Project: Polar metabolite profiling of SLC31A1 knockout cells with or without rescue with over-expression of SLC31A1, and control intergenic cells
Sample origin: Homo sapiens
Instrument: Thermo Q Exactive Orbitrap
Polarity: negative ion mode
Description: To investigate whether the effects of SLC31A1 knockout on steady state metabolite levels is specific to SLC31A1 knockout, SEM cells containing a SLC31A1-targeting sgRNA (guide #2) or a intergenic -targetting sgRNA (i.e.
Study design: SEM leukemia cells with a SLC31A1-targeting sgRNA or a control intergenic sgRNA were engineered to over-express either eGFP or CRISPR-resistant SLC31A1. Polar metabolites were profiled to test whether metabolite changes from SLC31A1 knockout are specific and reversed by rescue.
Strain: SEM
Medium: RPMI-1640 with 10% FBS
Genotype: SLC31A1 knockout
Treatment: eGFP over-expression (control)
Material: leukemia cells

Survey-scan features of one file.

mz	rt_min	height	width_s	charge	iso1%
364.057	10.95	7.7e6	8	-	-
276.929	11.01	1.1e7	24	-	-
263.475	11.04	1.5e7	12	2	23
426.022	11.04	5.8e6	11	-	-
505.989	11.05	8.0e7	12	1	12
527.958	11.06	2.6e7	13	1	25
106.996	11.06	6.1e6	16	-	-
545.969	11.06	4.8e6	13	-	-
75.009	11.06	4.7e6	19	-	-
393.012	11.14	9.3e7	20	1	13
392.016	11.16	2.3e7	19	-	-
377.017	11.17	8.5e6	11	-	-
207.015	11.20	4.6e7	18	1	6
565.048	11.20	1.0e7	13	1	19
423.023	11.21	3.8e8	18	1	13
135.030	11.22	2.0e8	21	1	4
422.027	11.24	9.0e7	18	-	-
105.019	11.35	3.2e7	10	-	-
175.036	11.41	3.7e7	13	1	6
132.030	11.41	3.7e7	11	1	4
303.084	11.41	4.6e6	11	1	11
394.965	11.46	3.0e8	3	1	17
306.985	11.46	2.9e7	3	1	13
257.982	11.46	1.2e7	3	1	15
494.891	11.46	7.4e6	3	1	26
349.022	11.46	7.3e6	3	1	9
790.939	11.46	4.5e6	6	1	38
106.996	11.49	8.0e6	8	-	-
261.949	11.51	4.0e7	15	1	8
494.891	11.61	6.4e6	3	1	27
335.007	11.62	2.3e7	10	1	10
306.940	11.62	1.6e7	40	-	-
128.035	11.62	1.3e7	11	-	-
237.025	11.62	9.6e6	14	1	10
334.010	11.62	5.7e6	9	-	-
118.999	11.65	2.9e7	11	1	3
94.981	11.67	3.7e7	29	-	-
116.929	11.73	4.4e6	19	-	-
194.906	11.76	1.1e7	21	-	-
297.912	11.76	7.1e6	38	1	13
123.999	11.76	5.2e6	97	-	-
272.883	11.76	4.5e6	8	-	-
330.960	11.80	6.5e6	7	-	-
252.983	11.81	1.3e7	8	1	2
313.004	11.81	5.4e6	13	1	7
360.971	11.83	7.2e6	10	1	14
282.994	11.84	3.0e7	14	-	-
394.965	11.86	4.4e8	3	1	16
306.986	11.86	4.5e7	3	1	12
135.030	11.86	3.3e7	10	-	-
365.017	11.86	2.3e7	5	1	10
257.982	11.86	2.2e7	3	1	11
149.009	11.86	2.1e7	11	1	4
423.023	11.86	1.4e7	3	1	13
335.007	11.86	1.4e7	3	-	-
128.035	11.86	1.1e7	8	-	-
393.013	11.86	1.1e7	3	1	14
106.996	11.86	1.0e7	13	-	-
790.938	11.86	8.2e6	6	1	39
87.009	11.86	7.2e6	6	1	4
349.022	11.86	6.3e6	3	-	-
364.021	11.86	5.6e6	5	-	-
169.992	11.86	5.3e6	6	-	-
304.996	11.86	4.6e6	3	1	7
321.027	11.86	4.4e6	3	1	8
337.022	11.89	4.3e7	8	1	10
88.988	11.89	2.7e7	5	-	-
307.012	11.89	2.2e7	13	1	8
281.997	11.89	7.0e6	20	-	-
306.015	11.89	5.2e6	13	-	-
336.026	11.91	1.0e7	6	-	-
367.033	11.92	3.2e7	8	1	11
179.020	11.92	2.2e7	13	1	6
165.040	11.92	1.0e7	14	1	5
366.037	11.92	8.3e6	8	-	-
397.043	11.92	7.0e6	8	1	10
209.030	11.92	5.1e6	14	1	7
117.019	11.92	4.4e6	14	1	5
88.988	11.97	1.6e8	13	-	-
277.001	11.97	2.9e7	9	1	8
276.005	11.97	6.9e6	10	-	-
233.011	11.97	4.4e6	9	1	9
298.917	12.02	1.6e7	9	-	-
220.940	12.02	3.3e7	10	1	3
148.955	12.02	7.2e6	11	-	-
395.027	12.02	5.8e6	3	1	13
365.017	12.02	5.1e6	3	1	10
288.950	12.08	1.7e7	12	-	-
128.035	12.08	1.0e7	10	-	-
210.972	12.08	1.0e7	14	-	-
270.939	12.08	6.1e6	10	-	-
482.962	12.10	1.5e7	12	1	10
106.996	12.10	8.9e6	6	-	-
287.953	12.12	4.4e6	11	-	-
123.999	12.13	5.2e6	8	-	-
504.931	12.13	5.1e6	13	-	-
204.999	12.18	6.1e6	13	1	8
235.010	12.21	5.8e6	11	1	8
173.009	12.26	7.2e6	8	1	6
129.019	12.26	5.2e6	15	1	8
96.960	12.26	5.1e6	11	-	-
294.994	12.29	7.5e6	13	1	5
191.020	12.32	6.5e7	15	1	7
372.971	12.32	9.9e6	12	1	14
111.009	12.32	6.2e6	13	1	5
94.981	12.34	4.1e7	23	-	-
481.978	12.40	4.8e6	13	1	8
494.891	12.51	4.4e6	11	-	-
106.996	12.59	1.8e7	29	-	-
304.079	12.59	1.4e7	10	1	10
194.906	12.61	2.1e7	29	-	-
116.929	12.61	4.5e6	34	-	-
272.883	12.63	1.1e7	31	-	-
155.993	12.67	6.1e6	34	-	-
106.996	12.75	3.2e7	10	1	7
94.981	12.77	4.6e7	6	-	-
458.903	12.77	4.3e6	39	1	18
153.997	12.80	2.2e8	21	1	7
297.912	12.80	1.4e7	42	1	13
197.987	12.83	2.7e8	26	1	8
123.999	12.83	2.0e7	24	1	7
106.996	12.86	3.4e7	11	-	-
94.981	12.94	4.4e7	13	-	-
521.984	13.06	6.6e6	14	1	12
543.953	13.07	4.4e6	15	1	25
116.983	13.13	4.4e7	23	1	4
94.981	13.23	4.2e7	20	-	-
347.026	13.55	5.9e6	15	1	13
94.981	13.67	4.8e7	21	-	-
320.062	13.72	5.9e7	11	1	13
302.052	13.72	3.0e7	11	1	12
240.051	13.72	4.7e6	11	1	11
419.988	13.74	5.5e6	10	1	18
128.035	13.80	6.3e6	23	-	-
153.997	13.83	1.0e7	44	-	-
94.981	13.96	5.0e7	16	-	-
76.970	13.99	4.2e6	13	-	-
94.981	14.12	4.7e7	10	-	-
173.104	14.12	1.4e7	21	1	6
116.929	14.15	6.7e6	60	-	-
128.035	14.15	5.3e6	15	-	-
172.958	14.15	4.9e6	42	-	-
94.981	14.34	4.8e7	15	-	-
94.981	14.50	5.1e7	10	-	-
94.981	14.69	5.0e7	28	1	0
195.906	14.69	6.8e6	213	-	-
116.929	14.69	6.6e6	178	-	-
194.906	14.77	4.1e7	215	-	-
76.970	14.77	4.2e6	5	-	-
272.883	14.80	2.1e7	197	-	-
273.883	14.80	4.3e6	198	1	6
153.997	14.91	8.2e6	8	-	-
94.981	15.12	4.8e7	10	-	-
94.981	15.40	4.9e7	16	-	-
153.997	15.53	7.7e6	13	-	-
410.960	15.67	1.2e7	20	1	17
94.981	15.75	4.9e7	13	1	0
153.997	15.75	7.7e6	42	-	-
94.981	15.86	4.9e7	11	-	-
94.981	16.05	5.1e7	11	1	0
94.981	16.18	4.7e7	5	-	-
94.981	16.40	4.9e7	18	-	-
94.981	16.56	4.8e7	15	-	-
153.997	16.67	7.1e6	24	-	-
94.981	16.92	4.7e7	16	-	-
94.981	17.22	4.6e7	10	-	-
116.929	17.35	4.8e6	20	-	-
94.981	17.41	4.2e7	13	1	0
100.986	17.52	7.6e6	7	-	-
162.960	17.54	8.7e6	5	-	-
94.981	17.60	2.1e7	6	-	-
162.960	17.63	9.5e7	6	-	-
100.986	17.65	2.4e7	8	-	-
94.981	17.65	2.3e7	53	-	-
162.960	17.76	1.6e8	8	-	-
140.978	17.78	1.8e7	35	-	-
206.950	17.78	1.3e7	30	-	-
80.012	17.78	9.2e6	22	-	-
122.968	17.81	5.3e7	35	-	-
685.776	17.81	8.8e6	18	1	11
652.790	17.81	5.5e6	21	1	11
335.900	17.81	4.8e6	24	-	-
738.758	17.84	7.7e6	19	-	-
228.932	17.86	1.7e8	29	-	-
400.868	17.86	1.3e8	24	1	4
294.904	17.86	6.1e7	27	1	4
188.939	17.86	4.2e7	32	-	-
367.882	17.86	3.6e7	21	-	-
347.886	17.86	3.1e7	22	-	-
506.833	17.86	2.6e7	23	-	-
166.957	17.86	1.7e7	33	-	-
312.914	17.86	1.4e7	27	1	5
184.968	17.86	1.3e7	35	-	-
632.794	17.86	9.2e6	19	1	10
665.780	17.86	9.1e6	18	1	12
771.744	17.86	6.3e6	19	1	13
824.726	17.89	2.0e7	21	-	-
718.762	17.89	1.3e7	21	1	15
930.690	17.89	1.0e7	19	-	-
791.740	17.89	5.9e6	16	1	11
